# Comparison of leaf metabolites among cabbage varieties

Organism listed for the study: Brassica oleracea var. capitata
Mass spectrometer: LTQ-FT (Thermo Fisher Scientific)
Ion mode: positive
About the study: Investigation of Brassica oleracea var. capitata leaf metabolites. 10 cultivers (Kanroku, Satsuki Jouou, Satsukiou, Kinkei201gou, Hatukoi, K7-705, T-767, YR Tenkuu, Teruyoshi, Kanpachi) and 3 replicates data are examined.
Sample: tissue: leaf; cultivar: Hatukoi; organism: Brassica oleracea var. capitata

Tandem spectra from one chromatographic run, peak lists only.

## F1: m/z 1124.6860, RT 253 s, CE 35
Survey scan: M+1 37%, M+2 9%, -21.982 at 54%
Mass;Relative
1066.666;100
1065.675;95
1106.610;27
1105.656;22
995.604;7
994.593;6
1095.604;4
1037.622;4
1038.556;4
1096.604;4

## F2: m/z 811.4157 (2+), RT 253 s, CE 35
Mass;Relative
736.902;100
680.569;47
1165.610;13
666.414;13
788.367;12
793.632;9
1065.545;7
1066.607;6
1222.695;6
723.597;6
722.765;6
679.810;5
1164.541;5
1221.628;4
737.932;4
671.477;4
995.567;4
794.599;3

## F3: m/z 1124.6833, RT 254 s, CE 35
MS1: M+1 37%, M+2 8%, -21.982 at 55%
Mass;Relative
1066.617;100
1065.619;82
1106.693;29
1105.694;17
995.584;8
994.622;6
1038.661;4

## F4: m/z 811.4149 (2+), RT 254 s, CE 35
Mass;Relative
736.612;100
680.239;61
737.444;24
788.254;17
1165.604;15
1164.608;13
666.067;11
723.049;9
1222.525;7
1065.446;6
793.205;6
794.156;6
994.449;5
1221.483;5
722.333;4
666.953;4
1066.585;4
727.711;4
801.567;4
1166.627;4

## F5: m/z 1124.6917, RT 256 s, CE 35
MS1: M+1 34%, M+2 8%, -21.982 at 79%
Mass;Relative
1065.694;100
1066.632;88
1106.662;23
1105.642;21
995.670;7
994.611;7
1038.619;3
1095.610;3
863.522;3
1037.676;3
1096.656;3

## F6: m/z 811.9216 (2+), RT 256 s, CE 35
Mass;Relative
736.871;100
680.268;45
737.546;34
681.052;18
1165.602;17
788.286;17
722.996;14
666.220;12
789.052;10
793.622;10
1164.544;7
1166.634;7
1066.549;7
1222.638;7
802.221;6
667.012;6
1065.624;4
1221.719;4
794.438;4
728.441;3
1223.643;3
995.513;3

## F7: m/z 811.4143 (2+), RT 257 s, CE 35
Mass;Relative
736.629;100
680.092;56
737.455;18
788.565;16
1164.607;14
1165.609;13
681.041;11
723.090;10
666.571;7
787.834;6
1221.604;6
1065.484;6
801.910;5
793.248;5
722.323;5
665.778;5
1066.570;5
794.120;5
1222.568;4
994.460;4
1166.627;4
728.509;3

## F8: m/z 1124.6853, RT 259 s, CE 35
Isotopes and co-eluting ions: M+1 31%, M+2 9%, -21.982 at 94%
Mass;Relative
1065.714;100
1066.630;80
1105.675;22
1106.633;20
994.596;8
995.662;6
1095.617;4
1038.681;3
1096.767;3

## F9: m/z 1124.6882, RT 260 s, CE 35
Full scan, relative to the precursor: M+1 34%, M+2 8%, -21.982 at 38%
Mass;Relative
1065.642;100
1066.634;98
1106.665;27
1105.741;21
995.673;7
994.597;7
1038.703;5
1096.720;3
1037.631;3
1095.627;3

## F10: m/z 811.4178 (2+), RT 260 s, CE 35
Mass;Relative
736.442;100
737.080;99
680.085;88
1164.600;24
788.589;23
722.614;20
666.109;19
1165.576;17
787.922;16
1065.485;13
681.018;12
793.294;12
1221.593;10
1222.583;9
801.728;8
1066.514;7
727.781;7
994.439;6
794.071;6
1166.552;6
995.524;4
728.517;4

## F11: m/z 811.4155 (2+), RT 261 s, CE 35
Mass;Relative
736.662;100
680.120;48
737.487;25
788.113;17
722.623;14
793.406;12
1164.516;11
680.960;11
1165.535;11
666.367;8
788.873;7
1222.620;7
801.730;6
1066.497;5
1065.471;5
1221.548;4
994.377;4
728.275;4
666.983;3
1166.608;3
727.512;3

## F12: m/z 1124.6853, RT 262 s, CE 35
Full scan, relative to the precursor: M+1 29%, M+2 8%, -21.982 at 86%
Mass;Relative
1066.635;100
1065.621;66
1106.713;21
1105.785;17
995.594;6
994.576;5
1038.724;3

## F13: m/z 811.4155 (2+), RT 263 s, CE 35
Mass;Relative
736.700;100
680.124;54
737.470;29
788.242;15
680.949;14
1165.561;14
1164.513;13
666.103;12
722.814;11
789.029;7
793.238;7
793.942;6
1066.513;6
1065.568;5
1221.580;5
1222.636;5
728.045;5
994.436;4
801.785;4
723.500;4
666.889;4
1166.585;4

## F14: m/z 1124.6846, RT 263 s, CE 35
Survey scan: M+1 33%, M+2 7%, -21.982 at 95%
Mass;Relative
1066.646;100
1065.605;65
1106.637;26
1105.674;17
995.607;8
994.631;5
1038.711;4
1096.748;4

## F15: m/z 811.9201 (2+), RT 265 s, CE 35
Mass;Relative
736.749;100
737.464;70
680.289;52
788.636;28
680.895;23
1165.610;20
666.234;15
722.799;14
1166.608;10
793.720;10
723.578;9
1222.586;9
802.231;9
1164.544;8
1066.495;8
794.612;7
728.137;6
681.569;6
995.468;5
1067.568;5
1065.518;5
666.888;5

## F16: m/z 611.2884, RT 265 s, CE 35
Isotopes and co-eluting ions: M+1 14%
Mass;Relative
449.199;100
398.271;95
397.210;44
448.201;39
578.243;29
399.348;21
450.278;20
195.032;12
366.280;11
369.263;11
437.159;10
579.328;8
436.306;8
196.091;8
368.244;6
236.083;5
593.243;5
592.252;4
365.292;4
237.141;4
435.327;4
224.216;3

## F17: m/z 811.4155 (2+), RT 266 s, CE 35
Mass;Relative
736.698;100
680.159;45
737.392;21
1165.635;18
788.675;14
1164.594;12
722.739;12
680.992;11
793.509;11
666.499;10
788.038;9
1222.655;7
1066.467;6
738.097;6
1065.559;5
665.828;4
1166.591;4
1221.570;4
723.621;3

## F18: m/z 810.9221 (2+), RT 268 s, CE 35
Mass;Relative
736.418;100
680.107;87
737.062;52
1164.514;28
722.670;16
1165.518;16
665.850;14
787.848;14
788.570;13
793.080;11
1065.528;10
1221.560;9
666.586;9
1222.617;7
727.491;5
994.427;5
1066.613;5
801.514;4
1166.659;4
308.292;3

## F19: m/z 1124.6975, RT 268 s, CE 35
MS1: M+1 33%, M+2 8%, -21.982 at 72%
Mass;Relative
1066.704;100
1065.765;76
1106.636;26
1105.635;14
995.640;8
994.615;6
1038.649;3
1096.826;3

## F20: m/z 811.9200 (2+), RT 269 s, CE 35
Mass;Relative
736.847;100
680.345;52
737.557;40
1165.606;19
681.095;17
788.441;17
666.314;13
722.857;12
789.115;10
794.115;9
1166.610;8
1164.649;8
1066.571;8
1222.636;7
723.602;6
728.189;6
802.189;6
1065.584;5
793.346;5
667.110;5
995.504;4
1223.576;4

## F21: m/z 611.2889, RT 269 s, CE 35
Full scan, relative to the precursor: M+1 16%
Mass;Relative
449.207;100
398.227;79
397.245;40
448.204;40
450.191;27
578.255;24
399.256;21
195.077;13
437.208;12
579.362;10
366.245;10
369.240;8
436.310;7
236.224;7
196.206;6
593.230;6
365.272;5
368.213;5
237.195;3
438.286;3

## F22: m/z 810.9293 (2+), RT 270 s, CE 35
Mass;Relative
736.530;100
680.030;55
788.148;22
1164.602;18
666.084;11
737.482;11
1065.493;8
1165.576;8
722.387;8
723.166;7
680.992;7
793.249;7
1221.581;6
1222.597;5
727.753;4
994.409;4
1066.587;4
794.171;3

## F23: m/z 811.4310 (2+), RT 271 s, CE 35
Mass;Relative
736.934;100
680.210;34
1165.555;14
680.916;12
722.750;9
788.317;9
1164.381;8
666.262;7
1222.641;7
728.243;7
1166.620;6
1066.473;5
723.692;5
1065.348;5
793.664;4
1221.623;4
789.071;4

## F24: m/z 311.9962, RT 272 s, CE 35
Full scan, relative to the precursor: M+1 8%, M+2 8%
Mass;Relative
283.996;100
246.097;60
269.980;48
248.049;33
203.991;18
247.098;16
283.083;15
206.041;11
177.099;6
211.172;6
269.113;6
245.228;5
210.129;5
249.077;3
209.252;3
208.253;3

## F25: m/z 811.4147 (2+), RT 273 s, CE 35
Mass;Relative
736.556;100
680.155;41
788.072;18
737.526;16
1164.548;15
722.658;12
1165.580;10
681.053;7
666.518;7
793.135;6
1065.485;6
665.857;6
1221.546;5
728.224;5
793.896;4
1166.637;4
802.012;4
1222.547;4
1066.522;4
994.419;3

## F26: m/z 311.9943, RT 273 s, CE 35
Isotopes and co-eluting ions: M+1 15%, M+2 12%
Mass;Relative
284.020;100
246.079;56
269.961;50
248.028;33
204.011;20
247.076;17
283.021;13
206.017;9
211.130;7
210.161;6
269.172;6
177.028;5
245.231;4
179.021;4
249.058;4
209.128;3

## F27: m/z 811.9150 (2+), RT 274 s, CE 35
Mass;Relative
736.797;100
680.258;49
737.518;38
1165.549;20
788.358;19
680.996;17
722.859;12
666.237;12
793.636;11
802.262;10
789.107;8
1164.548;8
1222.596;7
1066.482;7
728.105;7
1166.562;6
666.943;5
723.487;4
995.423;4
1065.532;4
794.507;4

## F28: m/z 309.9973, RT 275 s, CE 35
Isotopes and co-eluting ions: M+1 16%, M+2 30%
Mass;Relative
282.005;100
246.046;61
267.954;58
244.084;29
204.015;17
202.094;10
245.105;10
247.138;8
209.243;6
177.031;5
208.127;5

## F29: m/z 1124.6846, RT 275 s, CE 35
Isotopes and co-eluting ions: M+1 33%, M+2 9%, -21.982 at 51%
Mass;Relative
1065.681;100
1066.630;78
1105.668;22
1106.665;20
994.571;7
995.675;5
1095.687;4
1037.678;3
1038.665;3

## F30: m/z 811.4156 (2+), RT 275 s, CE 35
Mass;Relative
736.635;100
680.125;46
737.435;25
788.535;18
1164.551;15
1165.559;13
722.694;11
680.965;10
793.338;10
666.497;8
1222.563;7
1066.551;7
665.894;7
1221.591;6
1065.484;5
728.401;5
787.807;5
794.173;5
801.747;5
994.421;4
1166.541;4

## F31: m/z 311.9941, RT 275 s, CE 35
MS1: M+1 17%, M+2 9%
Mass;Relative
284.036;100
269.909;58
246.075;55
248.077;31
204.039;19
247.118;16
283.059;12
206.023;10
249.137;7
211.166;6
210.174;6
245.285;6
177.021;6
242.061;4
179.126;3

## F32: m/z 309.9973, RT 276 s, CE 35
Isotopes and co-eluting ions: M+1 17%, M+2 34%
Mass;Relative
282.002;100
246.099;58
267.953;53
244.121;29
204.021;19
245.141;9
202.085;9
247.164;8
281.129;7
209.097;6
177.098;5
208.104;4
211.207;3
174.996;3

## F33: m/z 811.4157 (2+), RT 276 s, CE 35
Mass;Relative
736.394;100
737.066;92
680.525;48
679.807;43
1164.530;26
788.546;22
722.659;21
1165.585;16
787.838;15
666.566;13
665.858;11
1065.541;11
793.163;10
1221.536;10
794.072;8
801.769;8
1066.491;8
1222.525;7
728.188;6
1166.629;5
994.366;5
308.235;4

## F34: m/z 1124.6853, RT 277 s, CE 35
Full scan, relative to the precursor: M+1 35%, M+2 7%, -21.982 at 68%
Mass;Relative
1065.773;100
1066.671;92
1106.657;26
1105.701;21
994.596;7
995.579;7
1038.653;4
1096.578;3
1095.616;3

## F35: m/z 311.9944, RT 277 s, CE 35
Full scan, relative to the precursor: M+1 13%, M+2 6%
Mass;Relative
284.062;100
246.061;68
269.995;57
248.056;34
203.903;23
247.092;19
283.092;18
206.027;9
211.161;7
210.107;6
269.084;5
177.114;4
209.115;4
245.117;4
179.124;4
249.042;3
182.065;3

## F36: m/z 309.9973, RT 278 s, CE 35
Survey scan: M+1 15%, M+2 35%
Mass;Relative
282.013;100
246.049;58
267.886;58
244.069;30
204.086;18
202.089;10
281.344;9
245.092;9
247.082;8
209.108;7
177.066;5
208.134;5
210.096;3
175.071;3

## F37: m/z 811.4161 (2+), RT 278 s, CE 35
Mass;Relative
737.043;100
680.102;62
736.307;44
788.223;22
1164.673;15
666.177;15
681.033;13
723.025;12
793.743;10
1165.629;10
789.011;9
1065.490;8
722.326;7
1222.700;7
738.049;7
1066.517;7
1221.603;7
1166.562;5
801.758;5
727.857;4
667.118;4
994.484;4

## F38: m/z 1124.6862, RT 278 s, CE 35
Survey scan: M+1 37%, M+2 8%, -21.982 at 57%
Mass;Relative
1066.635;100
1065.651;38
1106.698;26
1105.665;7
995.731;6
994.745;5
1038.762;4
1096.719;3

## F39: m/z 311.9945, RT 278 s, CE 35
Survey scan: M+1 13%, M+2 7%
Mass;Relative
284.126;100
245.988;70
269.895;65
248.011;34
204.052;22
247.053;16
206.024;12
177.027;9
210.202;8
209.151;6
178.949;6
211.159;5
249.151;4
208.169;3

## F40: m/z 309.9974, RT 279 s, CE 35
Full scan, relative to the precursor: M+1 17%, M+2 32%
Mass;Relative
281.994;100
246.052;52
267.927;49
244.055;30
204.005;21
247.154;8
202.039;8
245.196;7
209.119;5
177.122;5
208.077;4
240.163;3

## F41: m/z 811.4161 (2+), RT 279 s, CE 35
Mass;Relative
736.629;100
680.085;50
1164.544;17
666.135;13
737.487;12
787.895;10
788.564;10
1165.535;10
723.144;9
722.376;8
681.011;8
1065.488;7
1221.575;7
793.644;6
1066.513;5
727.779;4
802.063;4
1222.555;4
1166.537;4
994.493;3

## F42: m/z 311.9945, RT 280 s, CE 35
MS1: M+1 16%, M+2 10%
Mass;Relative
284.052;100
246.123;60
269.998;52
248.076;31
204.033;22
283.176;18
247.158;17
205.997;9
269.297;8
211.175;7
177.054;6
210.094;6
249.115;6
209.058;3

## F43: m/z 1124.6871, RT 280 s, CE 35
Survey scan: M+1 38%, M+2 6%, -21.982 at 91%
Mass;Relative
1066.679;100
1065.780;70
1106.629;27
1105.652;15
995.585;8
994.552;5
1096.706;4

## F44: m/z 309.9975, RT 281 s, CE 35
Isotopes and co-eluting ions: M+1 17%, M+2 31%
Mass;Relative
281.987;100
246.084;61
267.993;55
244.014;27
204.111;21
202.102;10
247.148;9
209.155;8
177.028;6
208.072;6
245.097;6

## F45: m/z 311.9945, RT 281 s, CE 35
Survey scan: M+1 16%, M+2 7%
Mass;Relative
284.002;100
269.912;62
246.106;59
248.058;31
283.250;20
203.930;18
247.082;18
206.063;9
177.054;7
211.099;7
210.074;6
249.102;5
209.103;4
282.033;3

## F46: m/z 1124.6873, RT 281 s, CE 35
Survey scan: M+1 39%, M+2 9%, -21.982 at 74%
Mass;Relative
1066.629;100
1065.699;91
1106.623;26
1105.648;20
994.596;7
995.573;6
1096.747;4
1095.683;4
1038.663;3
1037.695;3

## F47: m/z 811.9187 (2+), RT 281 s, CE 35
Mass;Relative
737.614;100
736.762;89
680.469;77
788.614;31
1165.571;21
722.796;13
728.169;12
666.244;12
1166.517;11
681.560;10
1164.473;10
1066.507;10
667.024;9
723.574;8
793.640;8
1222.624;8
794.316;7
802.179;5
1223.667;5
1065.492;5
1067.466;5
996.458;5

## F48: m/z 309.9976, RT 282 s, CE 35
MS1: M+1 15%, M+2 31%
Mass;Relative
281.922;100
267.960;55
246.022;54
244.052;28
203.931;18
247.091;9
202.019;9
209.123;7
245.012;4
177.113;4
208.192;4
175.055;4

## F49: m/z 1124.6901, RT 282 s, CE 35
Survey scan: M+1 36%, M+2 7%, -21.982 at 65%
Mass;Relative
1065.684;100
1066.638;95
1105.670;24
1106.610;22
994.531;8
995.664;7
1038.609;4
1095.767;3
1037.574;3
1096.782;3

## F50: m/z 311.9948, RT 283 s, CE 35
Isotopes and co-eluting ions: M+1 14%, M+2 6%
Mass;Relative
284.056;100
269.871;62
246.090;60
248.059;35
204.005;21
247.080;18
283.072;18
205.970;11
210.086;7
211.121;6
245.230;5
177.070;5
249.128;4
209.067;4
242.004;4
208.167;3

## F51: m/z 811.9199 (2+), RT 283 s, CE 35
Mass;Relative
737.102;100
680.206;39
680.971;26
788.518;24
736.448;20
1165.565;16
666.219;14
793.710;11
738.014;10
802.332;10
723.098;9
1166.593;9
1066.531;8
1222.636;7
1164.468;6
728.215;6
667.073;6
1065.475;5
1223.555;5
789.341;5
722.465;4
995.492;4

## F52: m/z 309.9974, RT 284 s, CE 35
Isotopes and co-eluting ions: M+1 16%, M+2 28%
Mass;Relative
282.019;100
246.103;57
268.027;46
244.036;25
203.931;21
202.082;9
245.093;7
247.115;7
209.094;5
177.087;4
208.160;4
175.108;3

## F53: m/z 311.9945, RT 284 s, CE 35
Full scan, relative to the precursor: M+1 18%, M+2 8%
Mass;Relative
284.048;100
246.034;59
270.012;53
248.022;31
204.017;19
247.044;16
283.161;14
206.060;10
177.068;7
211.182;6
210.124;6
249.155;5
269.017;5
245.132;4
209.103;3
241.958;3
179.070;3

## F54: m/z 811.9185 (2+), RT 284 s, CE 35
Mass;Relative
736.788;100
737.513;50
680.275;48
681.022;23
1165.579;20
788.340;16
723.077;16
789.050;15
666.240;12
802.079;9
1164.560;8
793.673;8
1066.482;8
1222.583;7
1166.602;6
728.163;5
667.023;5
794.494;5
995.503;4
1065.506;4
1223.597;4
1067.505;3

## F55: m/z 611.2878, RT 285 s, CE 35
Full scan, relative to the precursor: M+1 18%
Mass;Relative
449.274;100
398.240;96
448.349;49
397.189;43
450.260;30
578.312;27
399.261;27
195.086;16
437.230;15
366.251;14
579.301;12
369.259;12
436.167;7
365.221;7
236.242;6
367.246;6
196.202;5
368.263;5
435.348;4
237.299;4
438.256;4
593.200;4

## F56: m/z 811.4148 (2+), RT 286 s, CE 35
Mass;Relative
736.603;100
680.587;29
679.808;22
788.080;18
737.445;16
1164.551;15
666.121;11
722.698;11
1165.551;9
1065.473;6
1221.550;5
793.987;5
727.690;5
801.697;5
788.926;4
793.188;4
1222.543;4
1066.506;4
994.383;3

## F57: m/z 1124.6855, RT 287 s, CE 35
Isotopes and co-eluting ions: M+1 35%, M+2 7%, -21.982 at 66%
Mass;Relative
1066.606;100
1065.616;70
1106.695;21
1105.789;18
995.628;7
994.601;5
1096.726;4
1038.797;4

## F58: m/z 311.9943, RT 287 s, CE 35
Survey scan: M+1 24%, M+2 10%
Mass;Relative
284.020;100
246.011;59
269.988;52
248.066;32
203.917;21
247.174;19
283.216;17
206.040;8
269.153;7
210.098;5
177.095;5
249.142;5
211.179;5
209.090;4
241.942;3
179.027;3

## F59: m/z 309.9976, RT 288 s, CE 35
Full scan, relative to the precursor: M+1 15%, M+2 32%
Mass;Relative
281.982;100
246.067;57
267.957;53
244.093;30
204.077;16
202.114;10
247.120;9
245.098;7
177.134;5
208.129;5
209.130;4
281.013;4
210.191;3

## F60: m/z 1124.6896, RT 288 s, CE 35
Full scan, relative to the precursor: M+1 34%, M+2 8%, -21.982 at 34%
Mass;Relative
1066.653;100
1065.618;85
1106.663;25
1105.711;19
994.526;7
995.627;7
1038.680;5
1096.696;5

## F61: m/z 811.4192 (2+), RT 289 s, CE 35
Mass;Relative
737.026;100
680.120;70
736.327;67
788.211;27
1164.554;21
722.668;18
666.101;17
1165.555;17
681.000;12
1065.466;11
1221.596;10
801.893;10
793.140;9
794.000;9
789.059;8
1066.469;7
994.488;7
1166.530;6
727.694;6
1222.555;5
723.583;4
728.539;4

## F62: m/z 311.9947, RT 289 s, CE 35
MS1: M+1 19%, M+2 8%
Mass;Relative
284.052;100
246.068;56
270.040;50
248.040;31
247.067;17
203.965;17
283.018;14
206.034;10
210.255;8
211.105;6
177.103;6
269.089;5
209.169;4
249.126;3
245.025;3

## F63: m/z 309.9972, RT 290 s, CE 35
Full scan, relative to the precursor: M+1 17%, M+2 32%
Mass;Relative
282.055;100
246.049;57
267.946;53
244.063;31
203.978;17
247.164;9
177.013;7
201.969;7
209.092;7
245.102;5
208.179;5
211.177;4
180.138;4
